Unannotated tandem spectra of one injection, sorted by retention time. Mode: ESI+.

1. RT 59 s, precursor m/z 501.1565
#m/z, Intensity
185.991, 13
188.137, 11
188.988, 11
206.137, 8
212.038, 20
228.037, 12
228.118, 17
229.117, 10
242.038, 12
260.056, 39
275.054, 9
276.077, 17
278.062, 12
296.028, 59
297.141, 8
335.134, 12
383.190, 9
391.113, 14
465.188, 100
466.180, 21
467.187, 13
498.230, 10

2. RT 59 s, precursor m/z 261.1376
#m/z, Intensity
101.057, 15
132.099, 32
134.032, 5
143.116, 21
243.133, 100
261.138, 13

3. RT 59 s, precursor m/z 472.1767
#m/z, Intensity
192.975, 25
207.994, 12
210.983, 15
211.039, 12
220.033, 17
228.121, 26
248.026, 15
250.046, 95
252.060, 25
265.108, 14
267.052, 12
268.056, 100
268.120, 20
268.205, 13
270.052, 21
270.071, 16
331.119, 14
368.700, 24
399.137, 12
400.097, 12
424.163, 14
472.184, 84

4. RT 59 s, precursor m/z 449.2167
#m/z, Intensity
102.053, 5
188.141, 6
203.093, 6
206.134, 21
244.094, 100
244.128, 7
245.088, 13
246.222, 4
265.032, 4
286.086, 6
316.062, 8
374.247, 5
386.073, 5
411.028, 6

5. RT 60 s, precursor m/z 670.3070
#m/z, Intensity
180.035, 6
184.005, 9
188.126, 6
205.063, 11
212.034, 9
213.033, 7
230.049, 10
240.041, 7
242.044, 7
243.053, 7
260.057, 46
283.072, 6
295.047, 6
301.083, 6
317.110, 9
335.124, 12
464.186, 11
465.184, 100
466.188, 30
466.759, 10
467.187, 16
625.026, 6

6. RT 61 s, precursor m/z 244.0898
#m/z, Intensity
115.088, 13
118.091, 5
202.948, 22
211.127, 19
227.044, 14
244.091, 100

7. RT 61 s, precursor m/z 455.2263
#m/z, Intensity
102.050, 14
156.076, 13
205.092, 11
206.136, 22
209.074, 8
228.117, 97
229.123, 20
229.147, 11
230.088, 31
248.112, 18
250.054, 9
252.038, 9
267.069, 12
268.070, 8
305.167, 12
322.114, 30
326.111, 12
352.156, 11
420.157, 10
435.228, 100
436.233, 27
437.230, 11

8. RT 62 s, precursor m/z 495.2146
#m/z, Intensity
158.042, 9
170.083, 11
203.130, 9
214.069, 36
232.092, 8
244.084, 61
246.089, 9
262.100, 33
273.080, 12
287.118, 8
288.121, 12
290.087, 67
290.169, 17
291.079, 13
308.099, 9
347.144, 15
374.145, 42
375.157, 9
415.173, 10
449.144, 13
449.214, 100
449.283, 9

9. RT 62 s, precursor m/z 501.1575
#m/z, Intensity
188.128, 33
205.093, 16
207.116, 18
212.032, 24
215.092, 17
228.088, 17
228.114, 49
242.050, 32
260.065, 36
261.062, 20
294.112, 25
294.142, 18
296.033, 50
296.058, 23
296.097, 26
297.105, 19
368.162, 19
385.419, 15
386.202, 16
391.110, 19
453.211, 19
465.195, 100

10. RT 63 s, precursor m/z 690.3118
#m/z, Intensity
196.073, 14
227.080, 12
244.086, 27
262.100, 13
286.106, 12
298.077, 19
319.147, 11
347.150, 12
347.175, 14
374.144, 28
374.185, 14
449.215, 40
450.222, 12
452.233, 10
465.187, 19
470.152, 11
470.183, 16
485.190, 100
485.291, 11
486.198, 35
487.146, 13
487.189, 33

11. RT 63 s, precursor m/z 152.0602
#m/z, Intensity
92.985, 5
117.088, 100
121.024, 17
135.098, 26

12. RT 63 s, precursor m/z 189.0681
#m/z, Intensity
102.052, 8
142.061, 6
143.072, 9
144.079, 33
144.111, 8
145.081, 13
146.058, 100
160.133, 12
170.056, 8

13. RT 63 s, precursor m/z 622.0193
#m/z, Intensity
229.922, 8
244.082, 7
250.935, 9
257.097, 10
268.919, 7
270.975, 8
290.917, 7
311.959, 12
329.950, 11
345.013, 9
352.930, 5
393.968, 9
413.305, 9
414.117, 6
416.098, 7
432.199, 9
434.187, 11
460.137, 11
477.996, 7
485.167, 8
539.992, 8
622.026, 100

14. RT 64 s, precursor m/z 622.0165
#m/z, Intensity
164.915, 29
205.097, 50
227.924, 35
228.124, 100
229.925, 21
243.943, 19
266.980, 39
269.931, 24
290.925, 25
302.131, 31
309.933, 19
332.934, 25
379.999, 20
391.967, 19
415.971, 18
433.968, 19
457.962, 26
478.986, 24
479.985, 23
540.000, 26
540.033, 46
558.017, 33

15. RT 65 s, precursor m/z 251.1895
#m/z, Intensity
102.050, 7
120.080, 7
166.072, 9
188.065, 6
188.125, 13
205.091, 6
206.135, 100
206.172, 14
207.138, 19
208.107, 2
210.777, 3
228.977, 6
249.056, 7

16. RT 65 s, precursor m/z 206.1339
#m/z, Intensity
76.075, 1
102.053, 2
118.065, 2
132.080, 1
144.078, 2
146.058, 11
147.060, 1
159.091, 3
170.058, 2
170.115, 5
188.069, 72
188.125, 5
189.072, 9
189.135, 1
190.078, 1
206.137, 100

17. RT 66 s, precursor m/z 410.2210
#m/z, Intensity
170.128, 7
182.078, 3
188.068, 23
188.128, 10
191.087, 8
204.120, 1
205.097, 23
206.059, 5
206.098, 13
206.136, 100
207.137, 18
228.121, 3
236.030, 5
243.112, 7
277.074, 4
289.153, 4
334.976, 5
364.026, 4
373.113, 5

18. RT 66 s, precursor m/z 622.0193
#m/z, Intensity
137.060, 5
191.956, 6
225.086, 6
227.933, 5
245.936, 4
288.933, 4
290.934, 7
349.983, 5
350.954, 6
352.952, 5
363.959, 4
371.966, 5
413.977, 5
415.982, 4
474.992, 5
475.995, 6
477.987, 13
523.084, 6
540.033, 5
549.203, 5
608.698, 5
622.026, 100

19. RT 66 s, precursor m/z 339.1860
#m/z, Intensity
85.098, 24
142.062, 14
157.950, 18
163.090, 11
169.089, 19
188.070, 100
189.074, 48
205.095, 60
206.109, 12
254.151, 11
264.982, 19
274.113, 12
297.015, 12
298.072, 9
337.098, 14

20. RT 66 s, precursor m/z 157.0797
#m/z, Intensity
128.943, 11
157.081, 100

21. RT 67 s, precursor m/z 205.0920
#m/z, Intensity
76.073, 2
144.078, 3
146.058, 12
147.062, 2
159.089, 3
170.057, 2
170.115, 1
188.069, 100
188.125, 5
189.072, 14
205.095, 25

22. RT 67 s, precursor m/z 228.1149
#m/z, Intensity
107.049, 17
115.084, 10
118.086, 55
163.941, 15
182.996, 12
183.110, 100
191.090, 11
211.109, 15

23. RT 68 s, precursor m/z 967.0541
#m/z, Intensity
206.132, 3
228.078, 5
229.919, 8
287.107, 5
321.920, 4
330.958, 5
411.937, 5
545.971, 5
607.971, 4
675.993, 5
677.968, 9
732.587, 3
789.980, 28
790.992, 8
805.050, 3
812.661, 5
840.091, 5
922.013, 100
922.135, 3
923.012, 25
924.011, 6
933.942, 4

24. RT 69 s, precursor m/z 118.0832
#m/z, Intensity
117.090, 19
118.085, 100

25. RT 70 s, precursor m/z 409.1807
#m/z, Intensity
120.081, 13
144.081, 11
188.069, 60
196.910, 5
205.097, 100
206.139, 34
207.136, 27
207.259, 3
210.842, 8
228.118, 13
235.972, 9
254.124, 6
280.135, 8
295.117, 4
313.035, 10
318.985, 3
335.945, 11
349.239, 2
389.198, 9
402.419, 9
405.757, 10

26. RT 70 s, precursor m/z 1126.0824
#m/z, Intensity
188.069, 44
189.071, 6
204.968, 4
205.096, 100
206.102, 7
228.112, 4
282.031, 2
402.401, 1
589.670, 3
666.009, 4
670.498, 7
676.021, 6
706.763, 5
755.914, 7
778.222, 3
789.982, 3
884.223, 4
922.014, 28
923.004, 11
923.149, 3
924.019, 8

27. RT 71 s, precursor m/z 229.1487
#m/z, Intensity
84.044, 11
86.093, 4
115.084, 14
116.046, 6
116.089, 5
118.084, 15
183.112, 45
183.149, 4
184.113, 3
186.111, 3
186.947, 2
211.127, 10
211.188, 5
212.105, 5
229.152, 100

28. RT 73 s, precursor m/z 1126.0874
#m/z, Intensity
188.067, 30
188.106, 2
205.097, 100
206.096, 7
418.970, 2
428.966, 3
448.200, 3
622.013, 3
662.571, 4
673.292, 4
677.965, 3
725.084, 2
822.076, 3
856.664, 2
899.947, 2
920.474, 4
921.893, 2
922.006, 46
923.020, 8
924.141, 3
927.697, 4
1050.000, 3

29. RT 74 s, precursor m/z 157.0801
#m/z, Intensity
138.091, 15
157.082, 100

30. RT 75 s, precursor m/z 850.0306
#m/z, Intensity
147.060, 19
156.074, 27
188.063, 14
227.093, 36
228.120, 23
248.912, 20
277.082, 15
325.076, 21
342.019, 15
344.956, 9
437.075, 10
442.999, 14
635.955, 12
645.298, 32
656.976, 12
695.972, 15
703.903, 12
727.010, 16
807.992, 100
809.001, 29
816.163, 15
850.021, 33

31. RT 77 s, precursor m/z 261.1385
#m/z, Intensity
86.096, 16
132.098, 44
132.120, 15
133.102, 19
141.054, 13
142.938, 12
171.121, 10
176.949, 8
205.043, 11
233.033, 10
237.984, 10
238.868, 5
244.118, 20
245.090, 7
261.141, 100

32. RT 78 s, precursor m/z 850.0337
#m/z, Intensity
205.097, 18
227.071, 38
228.117, 15
247.934, 18
359.014, 13
397.109, 16
421.032, 24
426.773, 16
464.100, 20
469.947, 15
482.961, 24
530.958, 18
543.975, 14
563.972, 14
612.182, 15
645.226, 13
671.685, 15
695.178, 23
765.943, 13
807.989, 100
809.043, 15
850.037, 57

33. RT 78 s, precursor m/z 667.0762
#m/z, Intensity
188.076, 9
205.090, 10
228.079, 10
228.905, 8
236.092, 9
267.932, 6
269.951, 9
331.951, 7
336.940, 9
351.957, 7
363.037, 6
378.961, 6
447.076, 7
454.949, 9
460.018, 11
465.964, 10
466.989, 6
477.990, 9
581.848, 7
622.028, 100
622.993, 11
624.038, 16

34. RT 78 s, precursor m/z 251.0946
#m/z, Intensity
133.969, 29
188.125, 44
204.885, 5
206.137, 100
207.136, 28
251.098, 13

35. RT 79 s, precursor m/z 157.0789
#m/z, Intensity
94.066, 100

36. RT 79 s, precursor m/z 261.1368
#m/z, Intensity
123.111, 21
132.097, 100
133.104, 76
142.935, 58
215.969, 38
216.120, 50
220.945, 44
245.089, 66
245.119, 10

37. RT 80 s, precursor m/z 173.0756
#m/z, Intensity
76.073, 3
90.899, 8
95.049, 10
114.088, 10
125.984, 10
126.990, 10
128.016, 9
131.067, 11
131.999, 5
132.069, 17
132.982, 10
133.923, 11
150.015, 12
152.037, 12
154.016, 5
154.084, 7
157.994, 8
167.954, 5
173.077, 100

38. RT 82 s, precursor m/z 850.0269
#m/z, Intensity
205.094, 30
226.100, 18
227.076, 13
245.944, 16
314.145, 20
347.036, 15
369.932, 19
431.947, 9
433.255, 11
463.173, 15
500.990, 13
535.079, 11
543.947, 16
622.147, 13
647.044, 11
650.102, 22
673.902, 11
765.950, 11
778.991, 15
807.993, 100
809.004, 24
809.063, 11

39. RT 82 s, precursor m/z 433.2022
#m/z, Intensity
95.057, 4
130.060, 13
147.060, 11
159.097, 20
188.068, 100
189.072, 18
197.128, 10
205.094, 65
207.102, 9
210.056, 15
227.072, 14
227.104, 10
228.115, 94
228.186, 12
229.115, 11
229.141, 11
247.131, 15
250.822, 10
314.867, 14
430.172, 12

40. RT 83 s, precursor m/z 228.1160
#m/z, Intensity
86.092, 18
118.086, 100
138.090, 15
159.950, 14
183.109, 46
185.858, 4
226.100, 14

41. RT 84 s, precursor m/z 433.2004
#m/z, Intensity
130.067, 7
146.058, 13
159.090, 12
170.062, 8
188.069, 77
188.101, 8
189.068, 10
190.074, 10
205.095, 46
226.098, 8
227.074, 10
228.118, 100
229.119, 15
230.131, 12
243.149, 8
295.196, 11
314.164, 8
317.873, 4
361.223, 6
383.019, 4
387.930, 7

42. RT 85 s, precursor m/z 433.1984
#m/z, Intensity
146.057, 11
180.892, 5
188.067, 28
189.073, 26
205.096, 85
206.101, 16
227.071, 17
228.118, 100
281.043, 7
339.085, 10
376.024, 9
379.000, 7

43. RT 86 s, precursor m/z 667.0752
#m/z, Intensity
329.947, 9
334.951, 9
349.969, 9
391.977, 8
396.952, 8
413.103, 8
420.083, 8
437.977, 9
505.886, 10
525.039, 10
539.998, 8
558.021, 8
559.025, 7
568.109, 8
570.143, 9
570.191, 12
606.083, 12
622.034, 100
623.037, 20
624.056, 9
630.184, 7
640.794, 9

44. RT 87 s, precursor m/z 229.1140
#m/z, Intensity
86.091, 5
116.070, 8
118.084, 29
138.085, 4
155.118, 5
159.007, 4
159.969, 4
166.084, 3
183.111, 78
184.143, 7
185.801, 2
187.960, 2
211.109, 7
212.107, 4
229.118, 100

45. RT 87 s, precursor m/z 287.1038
#m/z, Intensity
101.063, 100
115.077, 95
164.987, 66
183.105, 97
228.117, 69
228.972, 56
229.116, 57
251.106, 66

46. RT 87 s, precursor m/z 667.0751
#m/z, Intensity
204.972, 9
228.115, 10
243.935, 18
254.932, 9
270.981, 13
290.919, 9
331.961, 12
332.901, 8
356.967, 9
373.956, 11
394.961, 8
409.097, 13
411.978, 11
462.001, 13
475.997, 11
477.976, 16
511.880, 12
540.008, 12
540.986, 13
571.634, 20
622.029, 100
623.016, 18

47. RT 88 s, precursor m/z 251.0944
#m/z, Intensity
206.139, 16
251.098, 100

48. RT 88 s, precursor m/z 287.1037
#m/z, Intensity
145.128, 35
148.013, 23
178.788, 63
213.065, 100
251.141, 61
267.177, 56
285.282, 79

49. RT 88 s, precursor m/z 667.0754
#m/z, Intensity
202.015, 2
229.923, 6
269.931, 7
350.947, 6
390.142, 8
403.254, 9
413.982, 6
416.005, 8
448.705, 6
455.993, 13
475.999, 5
502.992, 5
504.001, 4
540.004, 8
541.004, 5
548.864, 5
559.043, 6
603.012, 6
609.112, 5
622.031, 100
623.023, 16
633.080, 4

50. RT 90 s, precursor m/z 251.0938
#m/z, Intensity
166.086, 22
191.058, 5
204.120, 25
206.136, 100
207.143, 15
209.090, 13
215.161, 14
251.097, 85

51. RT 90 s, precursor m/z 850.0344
#m/z, Intensity
209.072, 18
235.060, 20
236.956, 20
256.966, 23
288.115, 20
319.924, 11
339.940, 13
486.972, 18
495.047, 16
509.075, 17
543.958, 19
562.650, 12
563.968, 19
575.105, 19
593.018, 15
622.099, 13
657.115, 12
675.911, 11
675.999, 20
686.828, 11
702.882, 12
807.997, 100

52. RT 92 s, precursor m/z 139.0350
#m/z, Intensity
95.047, 18
121.023, 12
139.039, 100

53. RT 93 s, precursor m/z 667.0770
#m/z, Intensity
157.078, 12
288.956, 7
329.947, 8
332.944, 6
346.155, 8
377.102, 9
385.116, 10
442.917, 8
455.081, 8
472.189, 11
491.022, 9
518.069, 6
540.017, 7
553.742, 7
564.299, 8
569.086, 6
597.121, 7
622.029, 100
622.959, 20
623.029, 19
624.026, 8
649.103, 13

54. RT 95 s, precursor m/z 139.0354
#m/z, Intensity
95.049, 13
95.066, 2
95.110, 1
97.989, 2
121.030, 15
122.029, 3
123.867, 1
139.038, 100

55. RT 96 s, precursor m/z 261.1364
#m/z, Intensity
86.094, 21
102.052, 6
132.097, 27
141.115, 7
144.078, 6
150.058, 8
159.093, 6
164.920, 6
198.114, 8
199.113, 7
200.112, 8
203.082, 9
213.081, 8
216.155, 5
219.961, 5
220.146, 5
220.963, 6
244.121, 7
245.090, 8
261.139, 100

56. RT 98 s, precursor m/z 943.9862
#m/z, Intensity
225.023, 9
319.026, 13
377.006, 4
388.030, 19
396.179, 3
463.164, 9
523.170, 3
527.182, 8
527.841, 11
552.193, 9
599.200, 21
609.964, 8
611.204, 21
686.173, 10
692.100, 4
697.020, 11
766.073, 15
775.904, 12
782.270, 19
941.356, 9
943.989, 100

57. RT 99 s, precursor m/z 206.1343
#m/z, Intensity
76.076, 5
134.962, 3
149.056, 2
165.073, 3
188.065, 3
188.128, 15
189.074, 4
190.017, 2
206.137, 100

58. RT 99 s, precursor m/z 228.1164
#m/z, Intensity
116.064, 26
118.081, 3
131.089, 17
228.119, 100

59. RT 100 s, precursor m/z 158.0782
#m/z, Intensity
84.091, 6
85.046, 21
106.989, 23
116.070, 15
127.023, 18
129.127, 6
136.996, 19
141.888, 5
155.987, 15
158.081, 100

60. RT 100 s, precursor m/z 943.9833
#m/z, Intensity
252.151, 15
287.108, 12
351.059, 10
448.979, 14
522.925, 12
558.484, 7
602.085, 10
625.149, 8
655.809, 10
693.224, 12
700.051, 12
720.112, 12
727.134, 8
728.978, 8
739.499, 17
750.997, 10
753.733, 10
788.104, 9
788.604, 21
810.998, 11
886.033, 9
943.991, 100

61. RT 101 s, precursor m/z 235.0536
#m/z, Intensity
124.074, 100
195.173, 33

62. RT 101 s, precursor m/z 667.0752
#m/z, Intensity
176.988, 14
198.868, 8
228.118, 9
229.119, 8
296.940, 8
351.958, 7
382.103, 9
464.175, 7
477.992, 7
505.940, 7
512.915, 7
514.778, 14
544.008, 7
558.980, 8
607.090, 13
609.933, 12
618.948, 7
622.032, 100
622.999, 7
623.041, 18
624.027, 20
644.235, 10

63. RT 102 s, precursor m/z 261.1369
#m/z, Intensity
86.107, 9
132.100, 43
133.103, 12
152.101, 14
159.087, 7
170.058, 6
170.115, 4
182.078, 10
198.113, 23
202.152, 10
209.018, 6
215.136, 3
244.053, 4
244.130, 7
245.086, 5
245.173, 4
246.066, 11
261.136, 100

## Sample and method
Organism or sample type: Homo sapiens
Instrument: maXis
Preparation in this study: Skin swab extracts analysed by LC-MS/MS on a maXis qTOF instrument.
Material: skin swab extract
Dataset: skin swabs
